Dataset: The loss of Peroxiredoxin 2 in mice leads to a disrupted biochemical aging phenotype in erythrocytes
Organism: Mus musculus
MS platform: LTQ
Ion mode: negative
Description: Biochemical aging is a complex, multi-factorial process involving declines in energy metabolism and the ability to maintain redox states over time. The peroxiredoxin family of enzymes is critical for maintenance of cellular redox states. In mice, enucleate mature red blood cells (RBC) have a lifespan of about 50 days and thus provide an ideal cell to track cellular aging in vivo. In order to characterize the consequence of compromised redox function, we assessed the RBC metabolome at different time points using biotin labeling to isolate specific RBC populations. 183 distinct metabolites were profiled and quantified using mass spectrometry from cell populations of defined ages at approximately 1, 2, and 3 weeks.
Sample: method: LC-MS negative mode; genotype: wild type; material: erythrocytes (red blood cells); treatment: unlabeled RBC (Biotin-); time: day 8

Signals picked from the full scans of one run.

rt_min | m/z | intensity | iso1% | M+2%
3.14 | 272.3 | 1.1e3 | - | -
3.14 | 339.8 | 1.1e3 | - | -
3.15 | 328.9 | 2.8e3 | - | -
3.15 | 411.5 | 1.4e3 | - | -
3.16 | 647.4 | 3.9e3 | 30 | -
3.16 | 409.7 | 2.0e3 | - | -
3.16 | 462.2 | 1.2e4 | 25 | 20
3.17 | 385.2 | 2.5e3 | 38 | -
3.17 | 192.1 | 2.0e3 | - | -
3.18 | 120.4 | 3.2e3 | - | -
3.18 | 268.2 | 1.5e3 | - | -
3.19 | 299.2 | 1.8e3 | - | -
3.19 | 286.7 | 1.5e3 | - | -
3.19 | 320.8 | 1.3e3 | - | -
3.19 | 272.9 | 1.1e3 | - | -
3.19 | 329.8 | 1.1e3 | - | -
3.19 | 418.2 | 1.3e3 | - | -
3.19 | 456.3 | 1.2e3 | - | -
3.19 | 234.1 | 1.1e3 | - | -
3.20 | 144.4 | 6.3e3 | - | -
3.20 | 264.3 | 1.5e3 | - | -
3.21 | 246.3 | 1.7e3 | - | -
3.21 | 259.1 | 1.5e3 | - | -
3.21 | 252.1 | 1.3e3 | - | -
3.22 | 462.1 | 9.4e3 | 23 | -
3.22 | 433.3 | 1.2e3 | - | -
3.23 | 236.9 | 1.5e3 | - | -
3.24 | 308.8 | 1.4e3 | - | -
3.25 | 691.4 | 3.0e3 | 28 | 29
3.25 | 417.2 | 1.2e3 | - | -
3.25 | 325.1 | 1.2e3 | - | -
3.25 | 500.0 | 1.1e3 | - | -
3.25 | 476.5 | 1.8e3 | - | -
3.25 | 385.1 | 1.6e3 | - | -
3.25 | 326.3 | 1.3e3 | - | -
3.25 | 505.7 | 1.2e3 | - | -
3.26 | 472.3 | 1.7e3 | - | -
3.26 | 416.8 | 1.4e3 | - | -
3.26 | 518.1 | 1.4e3 | - | -
3.27 | 433.8 | 1.2e3 | - | -
3.28 | 197.1 | 4.5e3 | - | -
3.28 | 316.6 | 2.0e3 | - | -
3.28 | 301.0 | 1.7e3 | - | -
3.28 | 250.2 | 1.5e3 | - | -
3.28 | 332.9 | 1.3e3 | - | -
3.29 | 202.2 | 2.8e3 | - | -
3.29 | 303.3 | 1.7e3 | - | -
3.29 | 329.1 | 1.7e3 | - | -
3.29 | 309.3 | 1.2e3 | - | -
3.29 | 610.5 | 1.1e3 | - | -
3.30 | 440.4 | 1.1e3 | - | -
3.31 | 240.1 | 5.5e3 | - | -
3.31 | 204.2 | 1.3e3 | - | -
3.32 | 373.4 | 1.9e3 | - | -
3.32 | 539.8 | 1.5e3 | - | -
3.32 | 567.4 | 1.2e3 | 56 | -
3.32 | 372.7 | 2.1e3 | - | -
3.32 | 526.2 | 1.3e3 | - | -
3.32 | 287.0 | 1.2e3 | - | -
3.33 | 330.5 | 1.9e3 | - | -
3.33 | 735.5 | 1.8e3 | - | -
3.33 | 338.9 | 1.5e3 | - | -
3.33 | 226.6 | 1.4e3 | - | -
3.33 | 540.6 | 1.3e3 | - | -
3.34 | 244.9 | 5.0e3 | - | -
3.34 | 326.8 | 1.6e3 | - | -
3.34 | 338.1 | 1.6e3 | - | -
3.34 | 517.7 | 1.4e3 | - | -
3.34 | 266.4 | 1.3e3 | - | -
3.34 | 541.3 | 1.3e3 | - | -
3.35 | 333.8 | 2.3e3 | - | -
3.35 | 296.4 | 1.2e3 | - | -
3.35 | 160.2 | 2.2e3 | - | -
3.35 | 429.6 | 1.5e3 | - | -
3.35 | 331.7 | 1.1e3 | - | -
3.36 | 449.8 | 1.4e3 | - | -
3.37 | 208.1 | 5.7e3 | - | -
3.37 | 209.1 | 2.0e3 | - | -
3.37 | 266.9 | 1.6e3 | - | -
3.37 | 396.6 | 1.6e3 | - | -
3.37 | 370.7 | 1.3e3 | - | -
3.37 | 518.4 | 1.2e3 | - | -
3.38 | 252.1 | 9.1e3 | - | -
3.38 | 418.4 | 1.5e3 | - | -
3.38 | 338.5 | 1.4e3 | - | -
3.38 | 323.1 | 1.2e3 | - | -
3.39 | 142.3 | 4.0e3 | - | -
3.39 | 479.5 | 1.4e3 | - | -
3.39 | 293.1 | 1.4e3 | - | -
3.39 | 204.2 | 1.4e3 | - | -
3.39 | 326.3 | 1.3e3 | - | -
3.39 | 495.9 | 1.3e3 | - | -
3.40 | 364.2 | 1.7e3 | - | -
3.40 | 478.4 | 1.1e3 | - | -
3.41 | 779.5 | 1.8e3 | - | -
3.41 | 446.6 | 1.1e3 | - | -
3.42 | 313.2 | 4.8e3 | 35 | -
3.42 | 208.1 | 4.3e3 | - | -
3.42 | 349.9 | 1.5e3 | - | -
3.42 | 418.0 | 1.4e3 | - | -
3.42 | 218.4 | 1.2e3 | - | -
3.42 | 348.7 | 1.2e3 | - | -
3.42 | 272.9 | 1.6e3 | - | -
3.44 | 311.3 | 1.7e3 | - | -
3.44 | 338.8 | 1.4e3 | - | -
3.44 | 298.4 | 1.2e3 | - | -
3.44 | 540.3 | 1.1e3 | - | -
3.44 | 407.0 | 1.1e3 | - | -
3.45 | 478.2 | 1.3e3 | - | -
3.45 | 308.4 | 1.2e3 | - | -
3.45 | 432.2 | 4.5e3 | 36 | -
3.45 | 224.1 | 2.1e3 | - | -
3.45 | 247.0 | 1.8e3 | - | -
3.45 | 301.2 | 1.3e3 | - | -
3.45 | 607.5 | 1.2e3 | - | -
3.46 | 417.1 | 1.8e3 | - | -
3.46 | 240.2 | 1.6e3 | - | -
3.46 | 237.0 | 1.4e3 | - | -
3.47 | 286.7 | 1.6e3 | - | -
3.47 | 266.3 | 1.4e3 | - | -
3.47 | 274.4 | 1.2e3 | - | -
3.47 | 265.1 | 1.1e3 | - | -
3.48 | 372.9 | 1.6e3 | - | -
3.48 | 418.1 | 2.0e3 | - | -
3.49 | 164.1 | 9.0e3 | - | -
3.49 | 250.3 | 3.1e3 | - | -
3.49 | 456.3 | 2.6e3 | - | -
3.49 | 328.8 | 1.9e3 | - | -
3.49 | 482.5 | 1.6e3 | - | -
3.49 | 367.6 | 1.1e3 | - | -
3.49 | 464.0 | 1.1e3 | - | -
3.50 | 149.1 | 1.1e4 | - | -
3.50 | 326.4 | 1.7e3 | - | -
3.50 | 521.7 | 1.2e3 | - | -
3.50 | 455.0 | 1.1e3 | - | -
3.51 | 418.9 | 2.1e3 | - | -
3.51 | 327.1 | 1.6e3 | - | -
3.51 | 267.3 | 1.4e3 | - | -
3.51 | 506.6 | 1.3e3 | - | -
3.51 | 496.6 | 1.5e3 | - | -
3.51 | 460.7 | 1.1e3 | - | -
3.52 | 434.5 | 1.9e3 | 32 | -
3.52 | 400.9 | 1.4e3 | - | -
3.53 | 144.3 | 1.0e4 | - | -
3.53 | 373.5 | 1.3e3 | - | -
3.53 | 339.1 | 1.2e3 | - | -
3.53 | 539.7 | 1.2e3 | - | -
3.53 | 218.1 | 1.1e3 | - | -
3.54 | 314.3 | 1.7e3 | - | -
3.54 | 156.2 | 1.4e3 | - | -
3.54 | 415.4 | 1.1e3 | - | -
3.54 | 313.2 | 3.8e3 | - | -
3.54 | 280.3 | 2.4e3 | - | -
3.54 | 266.7 | 1.8e3 | - | -
3.54 | 338.3 | 1.7e3 | - | -
3.54 | 226.2 | 1.4e3 | - | -
3.54 | 478.4 | 1.2e3 | - | -
3.54 | 273.0 | 1.2e3 | - | -
3.54 | 585.5 | 1.2e3 | - | -
3.55 | 228.2 | 3.2e3 | - | -
3.55 | 170.2 | 2.2e3 | - | -
3.55 | 440.1 | 1.5e3 | - | -
3.55 | 395.7 | 1.2e3 | - | -
3.56 | 242.6 | 2.1e3 | - | -
3.56 | 302.5 | 1.3e3 | - | -
3.56 | 623.1 | 1.1e3 | - | -
3.56 | 392.0 | 1.1e3 | - | -
3.57 | 194.3 | 2.2e3 | - | -
3.57 | 471.7 | 1.1e3 | - | -
3.58 | 202.2 | 2.7e3 | - | -
3.58 | 476.4 | 2.5e3 | - | -
3.58 | 364.5 | 1.5e3 | - | -
3.58 | 953.3 | 3.1e3 | 63 | -
3.60 | 221.1 | 3.8e3 | - | -
3.60 | 326.9 | 1.5e3 | - | -
3.60 | 252.7 | 1.2e3 | - | -
3.61 | 424.3 | 1.2e3 | - | -
3.61 | 663.4 | 1.2e3 | - | -
3.61 | 492.1 | 1.2e3 | - | -
3.61 | 434.2 | 1.5e3 | - | -
3.61 | 300.4 | 1.4e3 | - | -
3.61 | 329.5 | 1.2e3 | - | -
3.62 | 513.2 | 3.3e3 | - | -
3.62 | 366.4 | 1.2e3 | - | -
3.62 | 487.3 | 1.1e3 | - | -
3.62 | 488.4 | 1.1e3 | - | -
3.63 | 469.1 | 6.5e3 | 23 | 20
3.63 | 303.4 | 2.0e3 | - | -
3.63 | 512.5 | 1.7e3 | - | -
3.63 | 412.5 | 1.2e3 | - | -
3.63 | 451.7 | 1.1e3 | 46 | -
3.64 | 328.4 | 2.0e3 | - | -
3.64 | 491.1 | 1.2e3 | - | -
3.64 | 333.6 | 2.2e3 | - | -
3.64 | 464.2 | 1.6e3 | - | -
3.64 | 562.0 | 1.4e3 | 36 | -
3.64 | 285.3 | 1.1e3 | - | -
3.64 | 344.5 | 1.1e3 | - | -
3.65 | 350.7 | 2.4e3 | - | -
3.65 | 456.0 | 1.3e3 | - | -
